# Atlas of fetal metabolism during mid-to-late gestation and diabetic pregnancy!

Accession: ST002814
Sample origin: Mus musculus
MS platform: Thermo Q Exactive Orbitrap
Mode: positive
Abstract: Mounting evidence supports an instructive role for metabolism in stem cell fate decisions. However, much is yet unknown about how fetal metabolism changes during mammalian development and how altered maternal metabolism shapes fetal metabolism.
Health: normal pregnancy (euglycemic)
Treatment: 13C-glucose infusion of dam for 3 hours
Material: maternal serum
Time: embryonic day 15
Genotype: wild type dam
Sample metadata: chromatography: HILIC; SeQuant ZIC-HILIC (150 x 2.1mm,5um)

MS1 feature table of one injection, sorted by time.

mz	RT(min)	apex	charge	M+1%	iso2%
185.1166	13.44	7.1e3	-	-	-
189.0641	13.44	6.4e3	-	-	-
157.0855	13.44	6.0e3	-	-	-
217.0223	13.56	1.3e4	-	-	-
129.0657	13.56	6.4e3	-	-	-
166.0972	13.56	6.0e3	-	-	-
382.1988	13.56	5.6e3	-	-	-
162.1314	13.62	1.1e4	-	-	-
212.1157	13.62	1.1e4	-	-	-
224.1275	13.62	6.4e3	-	-	-
251.0689	13.62	6.0e3	-	-	-
257.9318	13.68	2.1e5	-	-	-
262.8872	13.68	6.8e4	-	-	-
274.9583	13.68	6.6e4	-	-	-
279.9137	13.68	3.8e4	-	-	-
434.8903	13.68	3.7e4	-	-	-
284.8691	13.68	3.3e4	-	-	-
144.9818	13.68	3.3e4	-	-	-
212.1050	13.68	2.7e4	-	-	-
417.8637	13.68	1.6e4	-	-	-
439.8459	13.68	1.3e4	-	-	-
257.1487	13.68	9.9e3	-	-	-
408.9922	13.68	9.9e3	-	-	-
306.8510	13.68	9.5e3	-	-	-
325.8954	13.68	8.9e3	-	-	-
300.8430	13.68	6.8e3	-	-	-
207.1236	13.68	5.9e3	-	-	-
212.0115	13.74	3.7e4	-	-	-
175.0559	13.74	2.4e4	-	-	-
387.0100	13.74	8.4e3	-	-	-
321.9125	13.74	6.9e3	-	-	-
104.0427	13.74	6.8e3	-	-	-
342.2008	13.74	6.7e3	-	-	-
113.0710	13.74	6.1e3	-	-	-
315.0786	13.79	1.2e5	1	11	-
191.1100	13.79	8.6e3	-	-	-
196.0800	13.79	8.3e3	-	-	-
118.0510	13.79	7.2e3	-	-	-
198.1119	13.79	6.0e3	-	-	-
235.1167	13.79	5.9e3	-	-	-
118.0725	13.79	5.8e3	-	-	-
151.0862	13.79	5.4e3	-	-	-
253.1790	13.79	5.1e3	-	-	-
337.8977	13.85	1.4e5	-	-	-
354.9242	13.85	9.7e4	-	-	-
76.0398	13.85	5.1e4	-	-	-
342.8531	13.85	4.1e4	-	-	-
359.8796	13.85	3.9e4	-	-	-
364.8349	13.85	3.1e4	-	-	-
466.9762	13.85	9.7e3	-	-	-
186.1064	13.85	9.1e3	-	-	-
386.8168	13.85	8.6e3	-	-	-
365.2055	13.85	7.2e3	-	-	-
171.0883	13.85	7.1e3	-	-	-
117.0658	13.85	6.8e3	-	-	-
104.0592	13.85	5.9e3	-	-	-
212.1772	13.91	3.8e4	-	-	-
147.1591	13.91	1.8e4	-	-	-
212.1357	13.91	1.0e4	-	-	-
488.9580	13.91	6.8e3	-	-	-
171.1723	13.91	6.2e3	-	-	-
124.0392	13.97	4.9e3	-	-	-
161.0916	14.03	5.9e3	-	-	-
201.1117	14.03	5.8e3	-	-	-
315.1571	14.09	2.4e4	-	-	-
148.0600	14.09	8.7e3	-	-	-
385.0269	14.09	6.3e3	-	-	-
416.0261	14.09	6.1e3	-	-	-
363.0451	14.15	1.9e4	-	-	-
147.0944	14.15	1.7e4	-	-	-
146.1172	14.15	7.3e3	-	-	-
399.8893	14.15	6.9e3	-	-	-
285.0683	14.15	6.2e3	-	-	-
147.1202	14.15	5.6e3	-	-	-
138.0546	14.15	4.8e3	-	-	-
147.1066	14.20	1.5e4	-	-	-
212.1080	14.20	1.0e4	-	-	-
153.0905	14.20	6.7e3	-	-	-
89.0713	14.20	6.2e3	-	-	-
177.0542	14.20	6.1e3	-	-	-
113.0961	14.20	5.4e3	-	-	-
212.1740	14.26	2.5e4	-	-	-
147.1075	14.26	1.0e4	-	-	-
238.1792	14.26	8.2e3	-	-	-
207.0912	14.26	7.4e3	-	-	-
171.0531	14.26	4.8e3	-	-	-
166.0971	14.26	4.6e3	-	-	-
177.0856	14.32	5.7e3	-	-	-
212.0859	14.38	3.4e4	-	-	-
198.9427	14.38	1.3e4	-	-	-
212.0525	14.38	1.2e4	-	-	-
117.0699	14.38	1.0e4	-	-	-
244.1897	14.38	9.4e3	-	-	-
309.1644	14.38	6.8e3	-	-	-
118.1003	14.38	6.1e3	-	-	-
145.0492	14.38	5.1e3	-	-	-
104.0991	14.38	4.8e3	-	-	-
284.2936	14.38	4.8e3	-	-	-
134.0809	14.38	4.6e3	-	-	-
212.1279	14.44	4.1e4	-	-	-
218.9355	14.44	8.1e3	-	-	-
112.0757	14.49	6.1e3	-	-	-
181.0894	14.49	5.4e3	-	-	-
186.1232	14.49	4.4e3	-	-	-
212.0625	14.55	3.6e4	-	-	-
212.0840	14.55	3.3e4	-	-	-
173.0805	14.55	7.3e3	-	-	-
195.0872	14.61	1.5e4	-	-	-
212.1110	14.61	7.9e3	-	-	-
95.0606	14.67	5.5e3	-	-	-
212.0592	14.73	3.5e4	-	-	-
370.9806	14.73	2.5e4	-	-	-
175.1813	14.73	2.3e4	-	-	-
432.8859	14.73	1.4e4	-	-	-
545.9967	14.73	1.1e4	-	-	-
367.9099	14.73	6.6e3	-	-	-
414.8753	14.73	6.5e3	-	-	-
278.9020	14.73	6.4e3	-	-	-
145.0968	14.73	6.3e3	-	-	-
386.2051	14.73	6.2e3	-	-	-
377.9237	14.73	6.0e3	-	-	-
198.1484	14.73	5.8e3	-	-	-
274.1751	14.73	5.8e3	-	-	-
122.0811	14.79	4.5e4	-	-	-
212.1367	14.79	9.5e3	-	-	-
332.0526	14.79	8.6e3	-	-	-
541.0411	14.79	5.5e3	-	-	-
253.9663	14.79	4.8e3	-	-	-
286.2002	14.79	4.8e3	-	-	-
256.9826	14.84	1.3e4	-	-	-
354.0345	14.84	1.0e4	-	-	-
114.0550	14.84	7.9e3	-	-	-
331.9430	14.84	7.8e3	-	-	-
427.9304	14.84	6.8e3	-	-	-
316.9900	14.84	6.6e3	-	-	-
171.1721	14.84	6.6e3	-	-	-
390.8757	14.84	6.4e3	-	-	-
166.0971	14.84	4.8e3	-	-	-
346.9806	14.91	4.2e4	1	18	-
274.9931	14.91	3.5e4	-	-	-
212.0140	14.91	3.5e4	-	-	-
175.0579	14.91	2.6e4	-	-	-
212.1735	14.91	1.9e4	-	-	-
118.0515	14.91	6.5e3	-	-	-
171.0878	14.91	6.4e3	-	-	-
190.1433	14.91	5.3e3	-	-	-
375.9359	14.96	3.6e4	1	19	-
373.9436	14.96	2.1e4	-	-	-
221.0163	14.96	1.3e4	-	-	-
294.0241	14.96	1.2e4	-	-	-
313.9537	14.96	1.0e4	-	-	-
280.9826	14.96	1.0e4	-	-	-
142.9383	14.96	7.6e3	-	-	-
352.9358	14.96	7.3e3	-	-	-
277.0938	14.96	7.1e3	-	-	-
352.9196	14.96	6.9e3	-	-	-
334.9599	14.96	6.9e3	-	-	-
199.9970	14.96	6.4e3	-	-	-
308.9985	14.96	6.3e3	-	-	-
202.1066	14.96	6.0e3	-	-	-
187.0959	14.96	5.7e3	-	-	-
115.0947	14.96	5.5e3	-	-	-
195.9766	14.96	5.4e3	-	-	-
161.0917	14.96	4.9e3	-	-	-
344.8908	14.96	4.9e3	-	-	-
181.0895	14.96	4.7e3	-	-	-
378.8990	15.02	2.8e4	1	21	-
311.9438	15.02	1.4e4	-	-	-
250.9933	15.08	4.1e4	-	-	-
220.9246	15.08	2.8e4	-	-	-
174.0005	15.08	2.2e4	-	-	-
269.0037	15.08	1.6e4	-	-	-
277.9564	15.08	1.5e4	-	-	-
355.9434	15.08	6.7e3	-	-	-
434.8654	15.08	6.7e3	-	-	-
200.1276	15.08	6.5e3	-	-	-
155.9898	15.08	6.5e3	-	-	-
275.9424	15.08	6.4e3	-	-	-
129.0656	15.08	6.0e3	-	-	-
165.1131	15.08	5.6e3	-	-	-
145.0491	15.08	5.0e3	-	-	-
297.9591	15.14	4.6e4	-	-	-
233.9669	15.14	2.0e4	-	-	-
275.9771	15.14	9.7e3	-	-	-
257.9665	15.14	9.6e3	-	-	-
199.9795	15.14	8.5e3	-	-	-
205.1178	15.14	5.3e3	-	-	-
261.1200	15.20	3.4e4	-	-	-
251.9772	15.20	2.7e4	-	-	-
452.8788	15.20	2.3e4	-	-	-
240.0471	15.20	1.1e4	-	-	-
352.9700	15.20	7.8e3	-	-	-
168.0957	15.20	5.9e3	-	-	-
347.9647	15.20	5.1e3	-	-	-
299.9558	15.20	4.6e3	-	-	-
200.1639	15.20	4.0e3	-	-	-
193.0943	15.26	7.7e4	1	8	-
197.0164	15.26	7.7e4	-	-	-
209.0682	15.26	3.8e4	-	-	-
198.0004	15.26	3.7e4	-	-	-
212.1257	15.26	2.8e4	-	-	-
454.8674	15.26	1.4e4	-	-	-
216.0473	15.26	1.1e4	-	-	-
223.9792	15.26	6.9e3	-	-	-
235.9769	15.26	6.5e3	-	-	-
496.8683	15.26	5.9e3	-	-	-
156.0023	15.26	5.8e3	-	-	-
436.8570	15.26	5.3e3	-	-	-
180.0023	15.26	5.1e3	-	-	-
356.8887	15.26	4.5e3	-	-	-
351.9360	15.32	4.9e4	-	-	-
173.0165	15.32	1.8e4	-	-	-
300.9214	15.37	1.5e4	-	-	-
218.1380	15.37	6.6e3	-	-	-
376.8901	15.37	4.8e3	-	-	-
186.1232	15.37	4.5e3	-	-	-
476.8504	15.43	8.5e3	-	-	-
462.8808	15.43	7.2e3	-	-	-
450.0088	15.43	6.0e3	-	-	-
298.9585	15.43	5.5e3	-	-	-
183.9742	15.43	4.3e3	-	-	-
273.9591	15.49	6.6e4	-	-	-
78.9561	15.49	1.1e4	-	-	-
212.1150	15.49	1.0e4	-	-	-
212.0712	15.49	9.7e3	-	-	-
102.0131	15.49	6.7e3	-	-	-
252.0480	15.49	5.5e3	-	-	-
262.9060	15.49	5.0e3	-	-	-
229.1537	15.49	4.9e3	-	-	-
143.0392	15.55	1.4e5	1	4	-
142.9477	15.55	9.3e4	-	-	-
212.0625	15.55	3.0e4	-	-	-
274.9430	15.55	2.2e4	-	-	-
242.9063	15.55	1.2e4	-	-	-
215.0758	15.55	8.8e3	-	-	-
538.8374	15.55	7.7e3	-	-	-
226.0968	15.55	5.5e3	-	-	-
272.0319	15.55	4.8e3	-	-	-
169.0854	15.55	4.8e3	-	-	-
242.1571	15.55	4.5e3	-	-	-
141.1270	15.55	4.4e3	-	-	-
119.0395	15.61	7.4e4	-	-	-
250.0500	15.61	7.0e4	-	-	-
202.0680	15.61	4.7e4	1	14	-
374.9019	15.61	4.6e4	1	15	-
219.9821	15.61	4.2e4	-	-	-
418.8915	15.61	4.1e4	1	17	-
195.9823	15.61	3.4e4	-	-	-
422.8630	15.61	2.1e4	-	-	-
203.0521	15.61	1.7e4	-	-	-
162.0702	15.61	1.2e4	-	-	-
458.8843	15.61	1.2e4	-	-	-
222.9455	15.61	9.8e3	-	-	-
160.9009	15.61	7.8e3	-	-	-
142.0262	15.66	9.2e3	-	-	-
212.0777	15.66	6.4e3	-	-	-
151.0862	15.66	4.9e3	-	-	-
438.8388	15.72	1.4e4	-	-	-
120.0235	15.72	1.2e4	-	-	-
180.9035	15.72	1.2e4	-	-	-
178.9682	15.72	9.2e3	-	-	-
240.9176	15.72	7.1e3	-	-	-
201.1229	15.72	5.6e3	-	-	-
340.9144	15.78	2.9e4	-	-	-
126.0524	15.78	2.1e4	-	-	-
536.8608	15.78	1.2e4	-	-	-
218.0417	15.78	8.5e3	-	-	-
208.0884	15.78	8.1e3	-	-	-
522.8215	15.78	6.8e3	-	-	-
251.0536	15.78	6.1e3	-	-	-
344.8915	15.78	6.1e3	-	-	-
225.1223	15.78	3.8e3	-	-	-
144.9271	15.84	1.4e5	-	-	-
164.9296	15.84	8.3e4	-	-	-
296.9250	15.84	3.9e4	-	-	-
378.8729	15.84	1.4e4	-	-	-
159.9953	15.84	1.4e4	-	-	-
524.8555	15.84	1.4e4	-	-	-
196.9663	15.84	1.2e4	-	-	-
384.9039	15.84	1.1e4	-	-	-
146.9251	15.84	1.1e4	-	-	-
440.8741	15.84	9.4e3	-	-	-
140.9587	15.84	9.2e3	-	-	-
258.9791	15.84	8.4e3	-	-	-
212.1379	15.84	6.3e3	-	-	-
228.9091	15.84	4.8e3	-	-	-
184.9195	15.90	5.7e4	-	-	-
186.9114	15.90	3.5e4	-	-	-
218.9480	15.90	3.4e4	-	-	-
250.8908	15.90	2.9e4	-	-	-
212.0112	15.90	2.6e4	-	-	-
362.8963	15.90	2.5e4	-	-	-
406.8858	15.90	2.2e4	-	-	-
204.9221	15.90	1.3e4	-	-	-
266.9138	15.90	1.3e4	-	-	-
284.9190	15.90	1.2e4	-	-	-
262.9370	15.90	1.2e4	-	-	-
528.8273	15.90	1.0e4	-	-	-
462.8555	15.90	9.9e3	-	-	-
163.0289	15.90	9.1e3	-	-	-
188.0266	15.90	9.0e3	-	-	-
225.9665	15.90	8.0e3	-	-	-
608.8378	15.90	7.8e3	-	-	-
335.1563	15.90	5.1e3	-	-	-
226.9036	15.96	3.1e4	-	-	-
266.8959	15.96	1.9e4	-	-	-
362.0217	15.96	1.4e4	-	-	-
334.8726	15.96	1.3e4	-	-	-
328.9087	15.96	1.3e4	-	-	-
402.0141	15.96	1.2e4	-	-	-
450.8493	15.96	1.0e4	-	-	-
270.8932	15.96	9.9e3	-	-	-
310.9110	15.96	9.6e3	-	-	-
396.8729	15.96	8.8e3	-	-	-
542.8548	15.96	8.3e3	-	-	-
248.9113	15.96	8.0e3	-	-	-
424.0217	15.96	7.9e3	-	-	-
506.8481	16.01	7.5e3	-	-	-
173.1281	16.01	7.3e3	-	-	-
171.1122	16.07	3.1e5	-	-	-
212.1483	16.07	1.0e4	-	-	-
142.0052	16.13	3.0e4	-	-	-
128.9353	16.24	1.6e5	-	-	-
128.9667	16.30	2.0e5	-	-	-
168.9652	16.30	9.2e4	-	-	-
140.9710	16.30	7.6e4	-	-	-
256.0579	16.30	6.1e4	-	-	-
833.7810	16.30	4.1e4	-	-	-
168.9214	16.35	2.7e5	-	-	-
168.8889	16.35	2.4e5	-	-	-
147.9976	16.35	2.4e5	-	-	-
168.9710	16.35	2.2e5	-	-	-
168.9530	16.35	1.9e5	-	-	-
685.8267	16.35	1.9e5	-	-	-
128.9604	16.35	1.8e5	-	-	-
128.9629	16.35	1.7e5	-	-	-
769.8090	16.35	1.6e5	-	-	-
128.9326	16.35	1.6e5	-	-	-
235.0116	16.35	1.5e5	-	-	-
537.8720	16.35	1.4e5	-	-	-
926.7815	16.35	1.2e5	-	-	-
234.8788	16.35	1.1e5	-	-	-
811.8000	16.35	1.0e5	-	-	-
234.9590	16.35	9.2e4	-	-	-
297.0518	16.35	8.7e4	-	-	-
186.9560	16.35	7.9e4	-	-	-
275.0287	16.35	7.7e4	-	-	-
915.7907	16.35	7.4e4	-	-	-
612.8364	16.35	7.1e4	-	-	-
168.9142	16.35	6.9e4	-	-	-
592.7999	16.35	6.9e4	-	-	-
296.8623	16.35	6.7e4	-	-	-
319.0489	16.35	6.3e4	-	-	-
212.0320	16.35	6.2e4	-	-	-
844.7710	16.35	5.9e4	-	-	-
957.7804	16.35	5.9e4	-	-	-
77.2044	16.35	5.7e4	-	-	-
591.3552	16.35	5.6e4	2	67	-
209.9717	16.35	5.6e4	-	-	-
497.8536	16.35	5.4e4	-	-	-
780.7988	16.35	5.0e4	-	-	-
864.7814	16.35	5.0e4	-	-	-
539.8444	16.35	5.0e4	-	-	-
665.8168	16.35	4.4e4	-	-	-
748.3286	16.35	4.3e4	-	-	-
801.3097	16.35	4.2e4	-	-	-
180.9633	16.35	4.0e4	-	-	-
169.9793	16.35	3.9e4	-	-	-
296.0503	16.35	3.6e4	-	-	-
381.0954	16.35	3.5e4	-	-	-
580.3644	16.35	3.5e4	-	-	-
275.0551	16.35	3.4e4	-	-	-
107.0007	16.35	3.3e4	-	-	-
212.9015	16.35	3.1e4	-	-	-
166.9743	16.35	3.0e4	-	-	-
379.9152	16.35	2.8e4	-	-	-
106.9595	16.35	2.6e4	-	-	-
822.7909	16.40	3.1e5	-	-	-
590.8540	16.40	3.1e5	1	12	-
968.7733	16.40	3.0e5	1	12	-
552.8085	16.40	2.9e5	-	-	-
705.8360	16.40	2.9e5	-	-	-
862.8092	16.40	2.9e5	1	16	-
486.8375	16.40	2.9e5	-	-	-
579.8631	16.40	2.8e5	-	-	-
105.0424	16.40	2.8e5	-	-	-
614.8086	16.40	2.5e5	-	-	-
530.8267	16.40	2.4e5	-	-	-
758.8179	16.40	2.4e5	1	19	-
698.7905	16.40	2.3e5	-	-	-
946.7914	16.40	2.1e5	-	-	-
601.8447	16.40	2.0e5	-	-	-
727.8180	16.40	1.8e5	-	-	-
906.7729	16.40	1.8e5	-	-	-
747.8267	16.40	1.7e5	-	-	-
211.9511	16.40	1.7e5	-	-	-
636.7903	16.40	1.6e5	-	-	-
760.7902	16.40	1.6e5	-	-	-
559.8539	16.40	1.6e5	-	-	-
643.8362	16.40	1.6e5	-	-	-
